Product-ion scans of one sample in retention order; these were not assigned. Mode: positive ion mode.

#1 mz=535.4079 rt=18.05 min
499.3891 100
517.4033 66
500.3848 41
535.4025 33
102.0931 24
533.1657 19
518.4023 17
517.1269 11
533.2838 7
109.1014 6
519.1982 6
100.0694 6
296.1764 6
280.0822 5
333.1684 5
471.1088 5
501.3913 5
297.0758 5
295.1620 5
416.2059 4
519.3876 4
335.1042 4

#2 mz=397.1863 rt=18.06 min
280.1448 100
308.1366 16
281.1450 16
262.1386 7
381.2191 7
395.2552 5
98.0942 4
367.1157 4
397.1861 4
394.2958 4
382.3454 4
154.0721 4
105.0757 3
288.1087 3
224.0838 3
327.1027 3
309.1398 3
135.0786 3
107.0807 3
167.0971 3
295.0919 3
346.2301 3

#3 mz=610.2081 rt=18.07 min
593.1912 100
592.2106 39
551.1798 38
552.1863 37
533.1642 35
607.4371 34
597.1494 29
297.0687 27
313.0675 27
173.0615 24
577.1849 24
301.0651 23
579.1431 23
340.1473 23
355.1183 23
409.1034 23
392.1378 20
550.1688 20
594.2039 18
285.1087 17
590.2097 17
201.0471 16

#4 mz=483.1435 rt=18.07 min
465.1309 100
431.3133 52
101.0546 23
466.1418 22
428.3038 17
481.1354 16
277.0853 15
432.3289 14
481.3060 13
321.2537 11
297.2356 11
329.1073 10
429.2912 10
451.0760 10
467.2295 7
413.2902 7
196.0757 7
347.2869 7
480.2617 7
437.2020 7
312.1309 7
273.1796 6

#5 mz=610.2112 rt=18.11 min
173.0577 100
592.1961 89
593.1979 79
201.0522 57
551.1688 46
594.1952 46
410.1602 38
575.1799 36
355.0739 28
595.1963 27
338.0997 24
342.0994 24
297.0667 23
313.0615 22
356.0798 21
591.1877 21
607.4095 21
369.2208 20
567.1617 19
271.0969 19
296.1381 19
608.2126 19

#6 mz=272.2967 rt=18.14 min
145.0848 100
128.0569 94
213.9843 83
270.2893 75
270.1036 52
257.1227 48
105.9487 42
269.9859 35
109.9381 17

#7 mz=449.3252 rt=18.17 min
431.3059 100
339.2663 58
415.3316 50
321.2579 46
340.2604 32
416.3181 31
320.2170 21
379.3046 19
95.0809 18
431.1562 18
271.1989 17
267.2062 16
173.0681 16
111.0811 14
122.1168 14
414.3115 14
106.0660 13
415.1425 13
429.3070 13
404.2230 13
101.0510 12
312.1498 12

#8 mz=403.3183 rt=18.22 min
385.3068 100
350.2880 75
108.0941 68
330.1212 54
130.0687 52
367.2970 52
368.3051 49
321.2130 48
349.2832 48
277.2000 45
385.1162 45
144.0713 44
287.1962 41
286.1490 40
270.0667 38
356.1302 38
284.0943 38
339.2298 38
307.1003 37
110.9833 36
253.0901 36
277.0108 36

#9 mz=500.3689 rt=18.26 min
500.3646 100
297.0629 13
480.1449 9
369.1944 8
427.3203 7
429.3402 7
133.0962 7
498.2955 6
484.1694 6
417.2336 6
399.3228 5
201.0544 5
498.1260 5
340.0842 5
107.1075 4
107.9694 4
131.0864 4
335.1528 4
276.0901 4
278.0742 4
260.9515 4
317.2050 4

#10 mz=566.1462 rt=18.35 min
566.1417 100
328.0961 33
312.0662 10
549.1445 9
329.1041 8
522.1675 7
130.0627 6
313.0740 6
488.1168 5
563.2217 5
310.0827 4
311.0817 4
95.0834 4
390.1359 4
490.1313 4
287.1912 4
411.0574 3
311.2889 3
367.1426 3
356.1127 3
357.1151 3
523.1663 3

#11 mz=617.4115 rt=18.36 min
563.3837 100
564.3901 45
599.1492 26
285.0795 26
581.3962 20
600.1551 17
297.0703 14
107.0849 9
565.3948 9
582.4088 7
615.2201 7
355.2506 6
601.1638 6
322.1046 6
615.3761 6
286.0692 6
581.1467 5
602.1186 5
600.3889 5
452.1196 5
564.5807 5
599.4354 4

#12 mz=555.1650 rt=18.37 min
555.1583 100
173.0826 7
497.1231 5
552.1911 5
499.1661 5
511.1979 4
508.2304 4
537.1317 4
355.2622 4
305.2450 3
495.1437 3
539.1774 3
353.1070 3
540.3477 3
519.3055 3
553.1743 3
436.1060 3
340.0944 3
264.0591 3
498.1122 3
538.1646 3
113.0954 3

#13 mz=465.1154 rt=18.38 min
297.0759 100
298.0786 15
339.2649 13
428.3148 10
431.2964 9
279.0742 6
429.2975 6
413.2998 6
463.1469 6
106.0706 5
105.0636 5
279.2249 5
463.3493 5
109.1005 4
198.0556 4
340.2662 4
368.1688 4
119.0861 4
351.2988 4
378.3384 4
393.3174 4
448.1216 3

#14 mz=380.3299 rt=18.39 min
380.3300 100
98.0931 11
318.2399 3
360.2568 2
378.3143 1
99.0965 1
319.2428 1
364.2971 1
131.0851 1
105.0741 1
109.0996 1
361.2522 1
332.2496 1
126.1267 1

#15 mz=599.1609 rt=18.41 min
297.0838 100
286.0689 88
551.2258 72
581.1335 62
285.0898 51
552.2555 49
579.1534 49
429.1273 43
130.0595 41
174.0645 41
334.1244 34
312.1323 33
322.0887 33
347.0518 32
375.1042 31
275.1799 30
462.1304 29
173.0857 28
327.2167 28
319.1038 27
339.1668 27
491.6915 27

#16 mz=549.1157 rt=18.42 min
549.1177 100
531.1050 43
351.1266 36
532.1095 17
547.3623 17
298.0889 16
307.0663 15
401.2780 15
284.1268 13
360.2444 13
498.1922 13
334.2159 12
427.1492 11
364.1189 11
383.0639 11
324.0354 10
331.2339 10
115.0538 10
297.3163 10
309.1050 10
341.0993 10
411.2965 9

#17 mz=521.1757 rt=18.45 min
381.0969 100
521.1741 17
270.0788 13
288.0959 9
303.0526 9
382.1116 8
363.0822 8
321.0681 7
304.0765 7
468.3406 6
297.0676 5
308.0845 5
364.0976 5
362.0558 5
518.1928 5
519.1650 5
452.3030 5
272.0938 5
275.0718 4
519.2694 4
111.0404 4
265.0828 4

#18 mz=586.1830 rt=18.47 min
586.1822 100
551.4172 18
356.1259 10
413.1144 9
531.3826 8
371.2320 8
91.0464 8
386.1366 7
253.0734 6
125.0859 6
508.1560 6
290.1103 5
384.1137 5
385.1338 5
569.1601 5
315.0924 5
368.1206 5
389.1314 5
390.1450 5
549.1378 5
547.1217 5
566.3896 5

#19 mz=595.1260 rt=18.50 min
297.0750 100
285.0758 96
595.1220 41
299.0556 39
286.0720 28
577.1021 26
298.0777 18
311.0668 12
593.4196 12
578.1173 11
579.1265 9
279.0591 9
173.0556 9
403.3080 6
295.0530 6
268.1068 5
301.0542 5
291.0769 5
300.0712 4
322.0822 4
453.1407 4
347.1209 4

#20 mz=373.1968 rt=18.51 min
355.2648 100
332.1329 34
105.0677 30
340.1570 29
107.0500 25
356.1291 22
337.2767 17
304.1312 17
371.1658 15
111.0761 13
319.2500 13
371.2642 13
353.1349 11
357.3411 10
358.0828 10
273.0364 10
356.2570 10
151.0815 9
343.0965 9
251.2565 9
255.8006 9
267.0892 9

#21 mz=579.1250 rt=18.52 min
579.1293 100
307.0569 49
283.0545 29
559.1337 17
577.3179 17
319.0486 12
345.1019 10
286.0677 10
542.1294 10
311.0661 9
517.1039 8
571.9432 8
354.3485 8
132.0402 8
133.1074 8
367.1208 8
107.0810 8
476.2224 8
265.0517 7
493.1685 7
322.0707 7
279.0809 7

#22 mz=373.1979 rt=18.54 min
340.1684 100
355.2643 53
130.0683 50
107.0468 30
332.1247 22
151.0740 19
341.1842 14
371.2272 13
342.2201 12
108.0800 11
271.0961 11
358.1712 10
323.1635 10
371.3812 9
326.0813 8
106.0566 8
280.0630 8
115.0434 8
324.2225 8
111.1188 8
310.1491 8
319.2400 8

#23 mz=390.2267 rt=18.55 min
355.1907 100
340.1664 98
151.0748 60
107.0489 48
108.0550 25
341.1663 22
356.1910 20
136.0498 9
152.0766 9
373.2011 8
323.1639 8
135.0421 6
103.0526 5
324.1727 5
91.0508 4
115.0515 4
147.0753 4
353.1727 3
133.0609 3
121.0646 3
131.0444 3
137.0558 3

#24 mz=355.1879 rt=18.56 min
340.1786 100
107.0494 91
103.0523 70
321.1050 52
187.1749 50
155.0662 43
131.0868 40
157.0799 40
266.0793 40
287.2360 40
338.0781 38
283.2157 34
130.0588 33
293.1877 33
304.2353 33
97.0584 32
289.2041 31
328.2512 31
338.2725 31
270.0765 30
292.1191 30
285.1953 30

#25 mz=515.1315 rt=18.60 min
285.0750 100
297.0794 54
497.1314 20
515.1242 19
298.0810 15
286.0800 14
513.1469 14
498.1309 10
460.3115 8
279.0794 7
504.5343 7
107.0418 7
314.1374 7
415.2009 7
440.1526 6
108.0362 6
173.0548 6
267.0641 6
459.3390 6
422.1234 6
321.0848 6
444.2878 6

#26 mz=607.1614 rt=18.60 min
607.1537 100
337.0661 9
605.4053 8
605.1947 8
604.2025 5
297.0694 4
336.0524 4
586.1763 4
386.1434 4
518.1457 4
347.0806 4
107.0406 3
173.0575 3
547.1747 3
348.0909 3
137.0503 3
591.1225 3
515.1639 3
229.0758 3
590.1798 3
398.0616 3
422.2121 3

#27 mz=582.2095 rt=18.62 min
271.0955 100
253.0803 39
508.1777 21
580.1511 16
579.1663 15
509.1855 14
315.0784 11
531.3984 9
173.0591 8
254.0942 8
285.0958 7
546.1797 7
477.1043 7
580.3057 6
105.0320 5
121.0959 5
303.0197 5
391.0977 5
401.2530 5
102.0529 5
263.1781 5
353.0840 5

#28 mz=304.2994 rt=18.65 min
304.2992 100
91.0498 13
92.0525 1

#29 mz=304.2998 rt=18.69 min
304.2992 100
91.0503 21
92.0530 2

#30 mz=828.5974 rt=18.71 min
391.2887 100
438.3168 87
392.2828 65
411.2053 55
439.3201 53
309.2539 46
355.2606 44
440.1688 36
403.2852 30
373.2671 26
413.2642 25
336.2358 22
393.2785 21
356.2590 20
404.2862 19
335.2399 18
266.1255 17
374.2733 17
354.2446 17
367.2532 16
405.2584 16
421.2930 16

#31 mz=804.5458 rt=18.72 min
414.2674 100
413.2632 56
415.2644 38
455.2926 8
416.2841 6
280.0775 6
385.3073 6
456.3014 6
452.1211 6
463.1451 6
789.5351 6
279.0588 5
591.3298 5
335.2460 5
366.1521 5
138.0515 5
350.1881 5
378.1670 4
413.4034 4
289.1837 4
515.1637 4
761.1476 4

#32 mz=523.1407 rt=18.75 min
284.0667 100
266.0529 66
240.0793 41
285.0675 23
464.1472 11
267.0609 11
105.0644 10
289.0899 10
520.1953 8
288.0810 7
521.3292 7
509.3554 7
270.0882 7
197.0605 5
422.1536 5
327.1968 5
307.1578 5
210.0612 5
324.1455 5
438.1205 4
302.1052 4
242.0728 4

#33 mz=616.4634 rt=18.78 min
599.4284 100
614.4386 61
597.4153 60
291.2206 49
600.4354 39
117.0893 35
349.2654 33
598.4233 24
415.2470 20
613.4240 18
407.2969 14
577.0574 14
175.1299 14
277.0707 13
368.2728 12
401.2953 12
598.1763 12
595.0626 11
597.1700 11
350.2684 10
137.0408 10
416.3588 10

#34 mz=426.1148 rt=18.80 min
426.1143 100
408.1064 14
409.1076 5
390.0925 2
391.0941 2
392.1066 2
374.1077 2
173.0741 1
347.0806 1
363.0684 1
364.0790 1
323.0675 1
410.1005 1
375.0974 1
371.2584 1
325.0591 1
346.1164 1
355.2570 1
348.0697 1
389.0843 1
338.0883 1
285.0836 1

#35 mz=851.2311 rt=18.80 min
568.1652 100
279.0615 86
520.0895 54
497.1672 48
426.1148 47
285.0734 46
376.1351 43
569.1458 43
130.0403 42
776.0837 40
483.1078 39
286.0834 38
365.1605 38
851.2309 38
319.0587 37
387.1999 37
427.1609 36
615.1713 36
569.7705 35
539.1687 34
652.1754 34
338.2030 33

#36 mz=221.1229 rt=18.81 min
115.0526 100
117.0611 44
116.0567 25
102.0418 22
103.0519 21
105.0725 20
131.0486 18
132.0546 18
160.0818 16
128.0565 14
96.1052 14
129.0729 14
92.0278 13
107.0659 12
130.0404 12
155.0575 12
127.0487 10
144.0517 10
138.0614 10
89.0289 9
118.0509 9
140.0736 6

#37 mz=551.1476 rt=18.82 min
533.1182 100
267.0692 82
401.2956 35
535.1362 24
549.3859 24
534.1395 22
305.0779 21
91.0508 19
395.1479 19
173.0679 18
536.2123 17
434.0819 15
402.2848 15
548.3610 15
501.3340 14
381.3279 14
290.9880 14
297.0606 14
315.1904 13
404.2167 13
511.1248 13
109.0586 13

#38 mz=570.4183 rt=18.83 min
553.3871 100
555.1661 71
401.2933 47
568.1760 46
554.3956 26
551.1673 26
327.2082 23
285.0868 22
329.0346 22
371.2231 21
406.1172 20
347.2419 19
553.1755 18
307.1825 17
539.1530 17
381.1520 15
95.0056 15
372.2231 15
555.3892 15
122.1417 14
335.2484 14
368.1668 14

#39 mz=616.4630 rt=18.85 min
616.4623 100
599.4324 87
117.0872 44
614.4233 42
600.4316 33
349.2625 29
291.2140 28
613.4069 20
597.4161 20
407.2979 14
367.2631 12
277.0795 12
292.2176 10
401.2860 9
425.3097 9
598.4395 9
390.0828 7
402.2884 7
614.1859 7
415.2594 6
119.0832 6
283.1671 6

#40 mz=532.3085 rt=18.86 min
532.3035 100
126.0368 12
514.2892 11
494.1558 9
512.1767 9
515.3121 7
98.0023 6
291.0792 5
281.1750 5
384.1356 5
529.3401 4
497.2748 4
497.1284 4
314.9991 3
513.1806 3
332.6728 3
99.0189 3
335.2493 3
499.1167 3
322.0780 3
285.0714 3
300.1251 3

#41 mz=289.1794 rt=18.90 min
105.0692 100
134.0795 60
93.0563 54
97.0024 50
260.7898 49
106.0661 45
119.0924 43
271.0948 40
272.2348 39
117.0614 33
287.1969 30
146.0618 26
130.0525 20
286.8697 15
164.9239 12
270.8264 11
272.1417 9

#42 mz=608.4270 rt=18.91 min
591.1757 100
606.4101 89
608.4242 87
297.0744 86
289.1779 69
310.1479 65
95.0766 57
575.2988 56
606.1796 56
276.2109 55
398.2508 55
418.1748 49
429.1538 48
437.1322 47
283.1139 45
500.1445 45
312.1744 44
345.2285 44
410.1180 44
407.1107 43
423.0955 43
478.1493 43

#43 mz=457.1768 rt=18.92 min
314.1268 100
342.1229 22
415.1281 20
455.2988 17
315.1290 10
441.3319 9
316.1421 8
167.0708 7
424.3045 7
296.1208 7
416.1330 6
344.1121 6
387.2716 6
275.1530 5
423.2991 5
105.0812 5
323.1220 5
282.3150 5
96.0582 4
366.1736 4
131.1107 4
109.1093 4

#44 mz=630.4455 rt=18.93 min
415.2493 100
295.2169 33
628.3854 30
551.1348 30
442.1183 28
628.2144 26
536.1948 25
593.1904 24
611.1931 24
298.0813 23
291.2450 22
363.2477 22
492.4493 22
526.1577 21
277.1512 20
612.1737 20
307.1992 20
332.0811 20
306.0700 20
448.0856 20
149.0825 19
362.3168 19

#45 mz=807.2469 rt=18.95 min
426.1215 100
552.1932 92
387.2502 80
408.0938 66
434.1093 56
539.1704 47
497.1233 45
561.1966 39
791.4833 38
286.1109 36
321.0791 36
397.3242 36
522.2927 36
524.3209 35
95.0725 34
289.2145 34
298.0813 34
596.1586 33
607.0633 33
309.2465 32
325.1023 32
373.9963 32

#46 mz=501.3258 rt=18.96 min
95.0438 100
297.0577 99
501.3308 87
463.3553 74
499.1636 68
418.3523 61
477.2405 56
417.3143 55
467.2721 55
132.0679 54
283.1678 54
464.3453 54
337.1136 52
324.0961 49
347.1662 49
384.7422 49
135.0782 48
260.0965 48
390.1569 48
401.9367 48
422.2163 48
143.0879 46

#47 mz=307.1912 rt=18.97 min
91.0517 100
107.0789 80
305.2841 66
99.0376 48
305.1123 43
105.0818 42
106.0732 41
282.9406 41
95.0764 38
305.1761 38
275.0985 37
130.0401 34
264.2088 33
290.1046 33
109.0561 31
119.0828 31
92.0574 29
125.0975 27
120.0848 26
287.2249 25
196.9669 23
280.1358 23

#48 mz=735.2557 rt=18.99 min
535.2006 100
536.2131 35
717.2097 21
173.0645 20
733.1938 20
732.2637 17
319.0736 16
309.1078 16
201.0560 15
718.2556 14
368.1290 14
517.2061 13
434.1853 13
733.5361 13
593.5312 12
702.2357 12
702.3925 12
732.4672 12
366.1479 11
453.1326 11
283.1668 10
445.2444 10

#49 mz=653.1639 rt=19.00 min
285.0687 100
297.0714 44
653.1578 42
357.0992 36
616.4155 24
615.4005 24
358.1324 23
635.1812 23
650.4605 21
340.0922 20
571.3840 20
617.4193 19
636.1507 19
173.0624 17
267.0598 16
323.1042 16
618.3983 15
298.0801 15
419.1619 14
650.2359 14
255.1010 14
385.1412 14

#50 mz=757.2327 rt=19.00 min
757.2361 100
755.3033 22
644.1801 17
626.1808 14
645.1847 11
672.1850 10
413.1237 10
444.1338 10
426.1112 10
723.5294 10
724.5323 8
399.1429 7
673.1770 6
479.1981 6
522.0996 6
473.2192 5
331.0761 5
339.1776 5
445.1476 5
542.1441 5
718.0096 5
596.1398 5

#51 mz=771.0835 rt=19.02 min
397.0299 100
769.2065 36
438.0538 30
398.0408 29
768.2108 16
279.0657 14
381.0891 11
323.2762 11
439.0557 11
298.0672 11
415.0579 11
368.1101 10
480.1448 10
688.1476 10
339.1593 10
418.1334 9
396.1625 9
513.1758 9
755.1743 9
312.0635 8
411.1945 8
453.1170 8

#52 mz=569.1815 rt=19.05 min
553.3787 100
521.1182 72
489.1374 71
490.1223 71
519.1318 69
520.1422 41
503.1036 40
538.1669 37
522.1534 35
297.0900 32
566.2737 28
553.1688 27
399.1063 26
174.0577 26
551.0874 26
554.3904 25
523.2409 24
567.1448 24
466.1308 23
427.7810 22
501.1387 22
504.1234 22

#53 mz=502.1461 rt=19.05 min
297.0741 100
298.0759 19
279.0676 14
173.0518 13
429.3477 11
285.1102 10
299.0766 9
483.0945 9
283.0685 8
423.2848 8
117.0548 8
276.2025 8
323.0550 8
486.3538 8
258.2388 8
316.1271 8
502.1508 8
342.2971 8
482.2420 8
119.0970 7
411.3147 7
286.1314 7

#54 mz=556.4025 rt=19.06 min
511.1364 100
493.1235 50
540.3572 29
297.0773 25
421.1827 24
279.0608 20
554.4888 19
105.0690 18
403.2218 18
302.1955 17
406.0996 16
421.2833 16
274.1153 15
119.0814 15
495.0992 15
115.0957 15
140.9969 15
358.1770 15
287.1806 14
319.2130 14
537.1567 14
298.0841 14

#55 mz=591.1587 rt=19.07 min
591.1627 100
589.1425 73
307.0668 35
327.1984 32
559.1469 24
562.1540 24
427.1349 20
345.1208 20
297.0324 19
273.1885 18
560.1475 18
445.1344 17
375.6822 17
447.1072 17
588.3249 17
291.1809 17
333.2100 16
325.2184 16
552.1411 16
381.1812 16
420.1079 16
429.0905 16

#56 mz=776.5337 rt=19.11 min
776.5419 100
593.2332 62
761.4595 38
133.0921 35
387.2451 35
759.2362 33
443.2483 33
440.2138 32
451.1727 32
414.1077 31
428.3872 31
357.0929 31
282.0681 30
433.1293 30
460.3987 30
760.4462 30
755.4984 29
522.1779 28
576.1216 28
597.3277 28
461.2025 27
528.1215 27

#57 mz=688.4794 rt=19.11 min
688.4760 100
671.4662 17
289.0586 16
670.1617 15
379.2282 15
377.0892 13
301.2087 13
297.0509 13
288.1375 12
555.3716 12
624.1094 12
669.1708 12
611.1607 11
115.0676 11
367.1683 11
446.1036 11
407.1151 10
257.2163 10
339.1933 10
130.0411 10
576.1212 10
602.3179 10

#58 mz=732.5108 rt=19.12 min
732.5062 100
535.2007 21
730.5399 19
685.2011 16
347.0771 16
730.2723 12
265.1532 12
173.0546 11
274.1730 10
352.1407 10
654.1169 10
500.1184 9
591.1089 9
700.1028 9
309.0929 9
414.1485 9
440.0773 9
613.1997 9
716.2480 9
697.1833 9
351.1327 8
378.0906 8

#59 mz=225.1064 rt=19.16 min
115.0533 100
225.1028 26
116.0509 24
205.0835 13
140.0420 13
207.0884 11
126.0392 9
101.0348 8
169.0786 7
128.0451 7
141.0582 7
109.1090 7
143.0833 7
107.0841 7
125.0500 7
179.0565 7
129.0506 7
142.0542 6
206.0748 5
96.0513 5
115.9471 5
143.0032 3

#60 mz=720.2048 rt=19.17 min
718.5112 100
396.1182 69
720.2004 44
297.0763 43
406.1265 29
581.1425 27
613.1758 20
424.1586 18
614.1625 14
393.1079 12
397.3087 12
717.5129 12
378.1245 12
286.0889 11
582.1420 10
683.4751 10
279.0552 10
314.0813 9
356.1198 9
685.2126 9
130.0420 9
374.0934 9

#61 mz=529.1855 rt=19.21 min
271.0946 100
253.0849 23
173.0605 19
272.0971 15
259.0990 10
469.1665 9
511.1685 9
254.0894 5
201.0531 3
493.1631 3
273.1075 3
512.1729 3
451.1495 3
260.0973 3
470.1653 2
475.1499 2
513.1627 2
174.0633 2
495.1631 2
428.1572 1
441.1240 1
423.1105 1

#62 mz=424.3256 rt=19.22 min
394.1029 100
407.2922 58
353.2831 47
368.2988 42
115.0780 37
338.1200 36
157.1219 29
404.3256 29
366.1081 28
107.0804 23
369.2982 20
97.0642 19
117.0920 19
319.2375 19
355.2576 18
367.1288 16
348.1003 14
308.1193 14
408.1020 14
346.2223 13
373.2856 13
395.1158 13

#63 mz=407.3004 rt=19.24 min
355.2627 100
356.2549 36
373.2578 33
337.2553 27
327.2564 17
259.1711 13
109.0981 12
297.0956 11
353.3018 11
309.2436 10
321.0960 10
370.2222 10
371.2570 10
391.3107 10
338.2382 9
369.2543 9
354.2397 9
325.2535 9
329.3915 8
374.2852 8
296.2384 8
283.2146 8

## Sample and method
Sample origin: Bacteria (unidentified marine isolate)
Instrument: micrOTOF-Q II
Sample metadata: medium: A1 liquid medium; material: bacterial culture extract; insecticidal activity class: B; method: C18 reverse phase, ESI positive, micrOTOF-Q II; extract: ethyl acetate
Title: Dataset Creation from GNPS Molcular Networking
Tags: Marine, Bacteria
